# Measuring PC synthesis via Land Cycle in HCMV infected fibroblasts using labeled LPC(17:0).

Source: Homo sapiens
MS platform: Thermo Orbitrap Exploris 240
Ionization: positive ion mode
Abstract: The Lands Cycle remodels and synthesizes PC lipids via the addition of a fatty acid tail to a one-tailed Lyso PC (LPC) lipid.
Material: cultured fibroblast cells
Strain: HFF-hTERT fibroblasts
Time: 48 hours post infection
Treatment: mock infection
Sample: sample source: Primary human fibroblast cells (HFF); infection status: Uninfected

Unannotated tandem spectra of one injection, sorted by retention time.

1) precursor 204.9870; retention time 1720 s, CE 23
81.8777 = 99
88.9781 = 114
103.0766 = 101
204.9872 = 1000

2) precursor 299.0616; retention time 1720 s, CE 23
244.0215 = 569
287.7835 = 519
299.0624 = 1000

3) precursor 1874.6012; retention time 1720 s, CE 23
202.0889 = 1000
234.3959 = 514
239.7280 = 570
241.9047 = 565
266.0066 = 603
329.0212 = 542
338.4253 = 566
380.6260 = 660
1077.4698 = 583
1409.6534 = 637

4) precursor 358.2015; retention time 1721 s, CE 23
56.2683 = 815
76.5685 = 1000
83.0811 = 870
152.7295 = 919
157.7669 = 982
179.0054 = 903
220.5818 = 848
272.3946 = 848

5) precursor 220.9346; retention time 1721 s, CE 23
90.9766 = 1000
147.8394 = 207
202.0888 = 424

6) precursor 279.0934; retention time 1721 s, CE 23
53.4035 = 297
55.7081 = 268
64.3939 = 292
72.8696 = 293
177.7015 = 358
201.6348 = 295
240.6674 = 270
266.9155 = 296
279.0931 = 1000

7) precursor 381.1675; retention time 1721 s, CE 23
56.0620 = 49
180.0130 = 62
182.1180 = 53
227.9332 = 57
237.0767 = 57
309.1758 = 66
343.3841 = 60
358.3783 = 63
381.1675 = 1000

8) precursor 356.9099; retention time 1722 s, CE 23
51.0631 = 949
58.0340 = 987
81.1035 = 838
203.0363 = 1000
209.8552 = 858
256.2511 = 899
287.0056 = 865
334.0767 = 942

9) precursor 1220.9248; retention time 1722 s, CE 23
179.8448 = 690
194.9930 = 875
252.2116 = 905
732.6885 = 1000
814.4753 = 801
825.8835 = 776
1096.0334 = 919

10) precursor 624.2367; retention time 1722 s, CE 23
85.9933 = 505
88.9784 = 625
112.1170 = 476
202.0889 = 1000
295.1025 = 801
542.2492 = 644

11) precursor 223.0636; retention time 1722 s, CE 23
70.9587 = 107
79.9909 = 107
112.1162 = 106
190.9048 = 107
207.9794 = 122
223.0637 = 1000

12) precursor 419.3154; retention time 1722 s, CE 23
57.0351 = 762
93.0651 = 898
125.9364 = 935
169.9025 = 1000
286.3182 = 854
